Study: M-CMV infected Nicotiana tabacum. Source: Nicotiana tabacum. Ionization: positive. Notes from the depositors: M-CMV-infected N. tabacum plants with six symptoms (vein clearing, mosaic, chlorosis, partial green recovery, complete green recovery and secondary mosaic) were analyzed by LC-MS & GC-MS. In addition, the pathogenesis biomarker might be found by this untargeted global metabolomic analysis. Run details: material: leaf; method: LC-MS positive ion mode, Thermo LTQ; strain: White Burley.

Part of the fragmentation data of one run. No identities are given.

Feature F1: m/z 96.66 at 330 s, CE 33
{"peaks": [[95.98, 10000], [97.02, 1976]]}

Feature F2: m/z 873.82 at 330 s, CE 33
{"peaks": [[593.43, 10000], [533.55, 4897], [594.43, 4084], [534.50, 2074], [592.56, 1992], [595.45, 933], [535.60, 437], [561.49, 201]]}

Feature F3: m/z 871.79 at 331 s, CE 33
{"peaks": [[593.57, 10000], [533.46, 5405], [594.53, 3147], [592.66, 2362], [534.49, 1886], [561.42, 235]]}

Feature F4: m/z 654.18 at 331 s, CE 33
{"peaks": [[637.48, 10000]]}

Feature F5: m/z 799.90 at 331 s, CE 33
{"peaks": [[519.49, 10000], [521.44, 9541], [522.52, 2151], [520.43, 2074]]}

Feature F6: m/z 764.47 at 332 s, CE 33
{"peaks": [[585.65, 10000], [567.58, 2095], [335.46, 585], [729.55, 519], [493.41, 514], [307.45, 353], [475.68, 266], [333.41, 213], [337.46, 206], [733.57, 202]]}

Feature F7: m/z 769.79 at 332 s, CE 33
{"peaks": [[491.43, 10000], [519.53, 4050], [492.38, 2126], [520.55, 956]]}

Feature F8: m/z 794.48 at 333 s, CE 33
{"peaks": [[761.80, 10000], [615.75, 8857], [536.60, 7090], [498.58, 5015], [537.53, 4526], [597.51, 4287], [521.54, 4265], [493.43, 3606], [767.85, 3596], [535.59, 3550], [538.41, 3105], [497.57, 3013], [605.71, 2986], [774.95, 2783], [522.65, 2764], [735.62, 2649], [775.70, 2561], [762.84, 2520], [757.64, 2505], [549.51, 2365], [523.95, 2018], [547.95, 2001]]}

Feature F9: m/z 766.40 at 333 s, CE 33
{"peaks": [[585.65, 10000], [586.66, 4783], [567.57, 1340], [568.66, 696], [335.37, 622], [729.56, 485], [493.62, 387], [307.47, 348], [730.62, 286], [475.54, 227]]}

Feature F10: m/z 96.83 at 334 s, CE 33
{"peaks": [[95.80, 10000], [96.88, 2371]]}

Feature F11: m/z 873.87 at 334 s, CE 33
{"peaks": [[593.53, 10000], [533.52, 4543], [594.44, 4353], [534.55, 2096], [592.51, 1209], [595.47, 945], [535.56, 388]]}

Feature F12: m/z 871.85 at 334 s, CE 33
{"peaks": [[593.56, 10000], [533.41, 5742], [594.54, 3247], [592.73, 2722], [534.56, 1899], [561.43, 222]]}

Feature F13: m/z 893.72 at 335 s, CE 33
{"peaks": [[539.51, 10000], [540.48, 2842], [615.36, 728], [614.50, 285]]}

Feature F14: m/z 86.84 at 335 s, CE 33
{"peaks": [[86.97, 10000], [86.16, 457]]}

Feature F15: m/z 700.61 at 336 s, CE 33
{"peaks": [[429.28, 10000], [683.54, 7441], [357.31, 4553], [681.37, 3174], [430.39, 2450], [682.88, 2426], [358.37, 1198], [375.21, 978], [269.15, 575], [631.22, 405], [411.47, 386], [339.23, 356], [667.58, 344], [668.56, 322], [385.44, 309], [447.37, 282], [376.24, 267], [519.64, 239], [383.58, 227], [371.61, 213]]}

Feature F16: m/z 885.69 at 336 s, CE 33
{"peaks": [[607.52, 10000], [547.53, 5000], [608.50, 2212], [857.84, 1532], [548.50, 1061], [858.85, 639], [579.51, 454], [575.48, 263], [283.06, 241], [629.50, 230]]}

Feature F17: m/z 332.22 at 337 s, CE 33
{"peaks": [[313.38, 10000], [300.39, 4775], [314.41, 3472], [315.29, 2612], [299.69, 1840], [283.10, 1802], [259.05, 1638], [303.30, 1559], [277.12, 1444], [163.13, 1355], [318.18, 1266], [257.30, 1240], [216.89, 1229], [317.34, 1215], [254.95, 1174], [207.26, 1169], [286.90, 1107], [271.25, 1048], [291.29, 1033], [149.01, 998], [245.18, 995], [275.32, 929]]}

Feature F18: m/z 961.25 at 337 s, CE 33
{"peaks": [[681.52, 10000], [682.55, 3521], [683.55, 773], [797.76, 609], [519.64, 582], [915.58, 421], [520.57, 237], [798.80, 215]]}

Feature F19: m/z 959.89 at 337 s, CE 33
{"peaks": [[681.59, 10000], [682.60, 2996], [519.63, 713], [797.78, 637], [798.88, 271]]}

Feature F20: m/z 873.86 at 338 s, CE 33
{"peaks": [[593.44, 10000], [533.45, 4370], [594.47, 3804], [534.48, 1871], [592.41, 1201], [595.43, 741], [535.50, 394], [561.39, 234]]}

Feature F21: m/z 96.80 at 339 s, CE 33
{"peaks": [[95.93, 10000], [96.89, 2510]]}

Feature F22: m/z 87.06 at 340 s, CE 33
{"peaks": [[86.97, 10000]]}

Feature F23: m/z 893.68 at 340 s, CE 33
{"peaks": [[539.35, 10000], [540.43, 2866], [615.37, 746], [616.34, 249], [614.36, 247]]}

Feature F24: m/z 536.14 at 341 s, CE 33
{"peaks": [[518.99, 10000], [281.06, 9072], [503.13, 7422], [298.82, 3481], [462.48, 1954], [463.50, 1951], [461.46, 705], [478.44, 682], [477.55, 447], [415.15, 401], [479.47, 334], [506.55, 314], [434.57, 306], [490.60, 232], [221.13, 231], [297.16, 209], [435.61, 207]]}

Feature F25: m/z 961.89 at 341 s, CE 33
{"peaks": [[681.59, 10000], [682.57, 4963], [683.60, 1049], [797.80, 523], [519.57, 486], [798.79, 414], [520.59, 239]]}

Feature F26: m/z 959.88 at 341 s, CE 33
{"peaks": [[681.61, 10000], [682.59, 2598], [519.55, 751], [797.79, 568]]}

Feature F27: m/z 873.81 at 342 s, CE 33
{"peaks": [[593.46, 10000], [533.52, 4678], [594.44, 3618], [534.47, 1827], [592.40, 1318], [595.46, 770], [535.52, 337], [561.48, 209]]}

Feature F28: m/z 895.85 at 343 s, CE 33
{"peaks": [[539.48, 10000], [540.48, 3669], [615.47, 1215], [541.47, 754], [616.44, 402], [614.63, 402]]}

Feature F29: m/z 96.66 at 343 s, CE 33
{"peaks": [[95.89, 10000], [96.92, 2512]]}

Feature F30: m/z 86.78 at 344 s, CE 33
{"peaks": [[86.87, 10000], [85.92, 276]]}

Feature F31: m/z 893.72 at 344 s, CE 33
{"peaks": [[539.52, 10000], [540.48, 3066], [615.34, 708], [614.47, 330]]}

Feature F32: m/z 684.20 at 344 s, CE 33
{"peaks": [[429.09, 10000], [341.05, 4500], [358.77, 1982], [355.08, 1915], [325.21, 942], [221.13, 305], [267.16, 291], [281.11, 279], [251.02, 262], [358.08, 257], [269.14, 237]]}

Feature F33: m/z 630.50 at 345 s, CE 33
{"peaks": [[613.61, 10000], [595.77, 2006], [335.36, 1963], [337.43, 568], [333.30, 389], [521.73, 316], [503.52, 289], [543.72, 217]]}

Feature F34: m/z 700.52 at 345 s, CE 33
{"peaks": [[429.38, 10000], [683.58, 8594], [357.36, 3982], [681.29, 3032], [682.71, 2979], [430.37, 1913], [375.22, 835], [358.35, 554], [411.55, 457], [669.43, 384], [269.15, 352], [376.00, 296], [384.88, 280], [427.15, 280], [413.29, 258], [667.60, 233], [383.57, 214]]}

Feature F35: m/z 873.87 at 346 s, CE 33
{"peaks": [[593.53, 10000], [533.57, 4526], [594.55, 3833], [534.56, 1855], [592.52, 1278], [595.52, 863], [535.53, 417], [561.47, 224]]}

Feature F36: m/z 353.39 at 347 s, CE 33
{"peaks": [[226.96, 10000], [335.43, 6704], [217.00, 4241], [321.44, 3132], [262.25, 3091], [317.36, 1841], [252.37, 1414], [183.04, 1362], [263.22, 1212], [320.06, 1049], [284.89, 1045], [243.34, 1007], [261.00, 994], [184.98, 912], [241.19, 825], [159.02, 812], [115.05, 748], [297.90, 696], [124.27, 652], [210.03, 622], [182.11, 604], [219.39, 577]]}

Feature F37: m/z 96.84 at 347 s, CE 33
{"peaks": [[95.91, 10000], [96.85, 2598]]}

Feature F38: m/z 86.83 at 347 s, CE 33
{"peaks": [[86.77, 10000], [69.03, 5], [57.06, 2]]}

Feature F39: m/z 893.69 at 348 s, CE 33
{"peaks": [[539.55, 10000], [540.46, 2896], [615.41, 777], [614.37, 262]]}

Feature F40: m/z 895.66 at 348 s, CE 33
{"peaks": [[539.50, 10000], [540.48, 3513], [615.35, 1056], [541.50, 701], [614.55, 496], [616.38, 299]]}

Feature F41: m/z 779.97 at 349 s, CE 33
{"peaks": [[497.56, 10000], [523.53, 5459], [719.52, 4258], [498.53, 2205], [720.65, 1733], [524.44, 1237], [595.69, 1053], [596.73, 485], [721.69, 247]]}

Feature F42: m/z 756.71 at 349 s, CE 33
{"peaks": [[483.62, 10000], [721.85, 5840], [455.53, 3293], [737.98, 3254], [551.76, 2932], [500.43, 2715], [496.26, 2666], [478.63, 1930], [719.70, 1299], [675.68, 1178], [738.86, 1151], [592.72, 1084], [481.72, 1058], [720.61, 984], [689.47, 945], [501.37, 936], [593.55, 908], [456.72, 864], [687.55, 830], [523.67, 751], [609.72, 750], [724.84, 695]]}

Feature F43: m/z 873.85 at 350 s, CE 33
{"peaks": [[593.56, 10000], [533.44, 4795], [594.48, 3928], [592.84, 2244], [534.50, 1881], [595.50, 812], [535.50, 386], [561.47, 213]]}

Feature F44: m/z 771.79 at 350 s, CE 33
{"peaks": [[493.46, 10000], [519.47, 4465], [494.57, 2064], [520.46, 928], [491.45, 355], [591.52, 261], [573.81, 212]]}

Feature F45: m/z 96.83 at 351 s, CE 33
{"peaks": [[95.89, 10000], [96.96, 2026]]}

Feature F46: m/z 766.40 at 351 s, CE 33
{"peaks": [[482.49, 10000], [587.72, 7036], [483.39, 4221], [746.80, 3811], [584.92, 3259], [585.78, 1969], [602.65, 1965], [586.99, 1781], [593.58, 1593], [747.90, 1553], [510.58, 1415], [603.77, 1387], [484.60, 1335], [735.60, 1126], [569.26, 883], [492.46, 861], [728.75, 839], [464.44, 792], [493.49, 753], [449.45, 730], [721.21, 725], [569.91, 585]]}

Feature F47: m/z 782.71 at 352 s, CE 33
{"peaks": [[498.46, 10000], [524.50, 7563], [497.44, 5894], [523.50, 3457], [721.48, 2515], [502.51, 2239], [525.48, 1929], [520.67, 1865], [720.76, 1598], [481.53, 1241], [503.51, 1235], [765.53, 1006], [499.54, 911], [722.69, 866], [749.85, 810], [587.63, 624], [520.02, 559], [493.89, 534], [597.53, 527], [491.52, 443], [509.67, 438], [448.67, 393]]}

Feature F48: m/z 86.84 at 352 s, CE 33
{"peaks": [[86.94, 10000], [86.19, 493]]}

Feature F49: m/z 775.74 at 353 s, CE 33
{"peaks": [[495.50, 10000], [521.48, 4910], [496.44, 2126], [494.73, 2001], [493.49, 1664], [522.53, 1094], [523.59, 533], [492.40, 457]]}

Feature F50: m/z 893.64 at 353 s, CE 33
{"peaks": [[539.44, 10000], [540.43, 2888], [615.35, 683], [614.53, 336]]}

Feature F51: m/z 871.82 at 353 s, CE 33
{"peaks": [[593.53, 10000], [533.43, 5898], [594.50, 2998], [592.64, 2693], [534.47, 1687], [561.49, 228]]}

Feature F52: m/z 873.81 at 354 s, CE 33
{"peaks": [[593.59, 10000], [533.50, 5010], [594.53, 4006], [534.50, 1948], [592.73, 1862], [595.50, 848], [535.48, 381]]}

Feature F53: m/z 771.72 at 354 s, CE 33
{"peaks": [[491.54, 10000], [591.53, 6553], [573.58, 5586], [493.54, 5254], [521.56, 4146], [492.50, 2290], [519.47, 2201], [337.36, 1646], [574.65, 1186], [592.64, 1107], [494.60, 1048], [522.59, 915], [339.42, 898], [311.40, 887], [309.28, 459], [520.53, 451], [735.77, 297], [753.41, 274], [735.06, 252], [455.32, 213]]}

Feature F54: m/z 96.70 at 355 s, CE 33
{"peaks": [[96.01, 10000], [97.01, 1426]]}

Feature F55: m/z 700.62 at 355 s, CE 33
{"peaks": [[429.30, 10000], [683.53, 9604], [357.22, 4556], [681.35, 3491], [430.29, 1431], [682.43, 1295], [375.26, 1251], [631.43, 662], [633.04, 420], [358.50, 413], [537.62, 400], [447.45, 361], [339.53, 361], [641.37, 359], [669.64, 305], [655.45, 300], [411.61, 272], [527.50, 263], [333.26, 260], [653.48, 247], [445.59, 245], [637.64, 242]]}

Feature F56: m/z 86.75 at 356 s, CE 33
{"peaks": [[86.83, 10000], [57.00, 6]]}

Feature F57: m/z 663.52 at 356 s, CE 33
{"peaks": [[607.47, 10000], [551.45, 5859], [495.35, 947]]}

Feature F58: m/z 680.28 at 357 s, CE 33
{"peaks": [[663.49, 10000], [662.69, 2925], [647.73, 917], [339.27, 508], [423.18, 496], [505.59, 460], [633.31, 439], [661.18, 422], [612.74, 290], [335.34, 256], [367.55, 243], [340.42, 237], [519.58, 227], [607.65, 203]]}

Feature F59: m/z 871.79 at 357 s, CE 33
{"peaks": [[593.60, 10000], [533.51, 5581], [594.56, 3052], [592.71, 2426], [534.54, 1768], [561.49, 217]]}

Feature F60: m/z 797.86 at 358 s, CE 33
{"peaks": [[519.42, 10000], [520.47, 2391]]}

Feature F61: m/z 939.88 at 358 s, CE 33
{"peaks": [[659.65, 10000], [683.66, 8672], [684.65, 2690], [660.66, 2563], [777.69, 1072], [497.56, 714], [521.66, 665], [778.83, 409], [405.36, 357]]}

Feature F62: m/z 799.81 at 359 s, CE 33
{"peaks": [[520.53, 10000], [519.58, 6328], [521.55, 1725], [522.63, 225]]}

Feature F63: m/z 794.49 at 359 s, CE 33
{"peaks": [[614.71, 10000], [613.67, 9077], [596.69, 1224], [595.57, 1201], [335.36, 765], [757.50, 583], [758.60, 545], [337.44, 372], [336.43, 341], [521.63, 250], [333.41, 230], [504.67, 202]]}
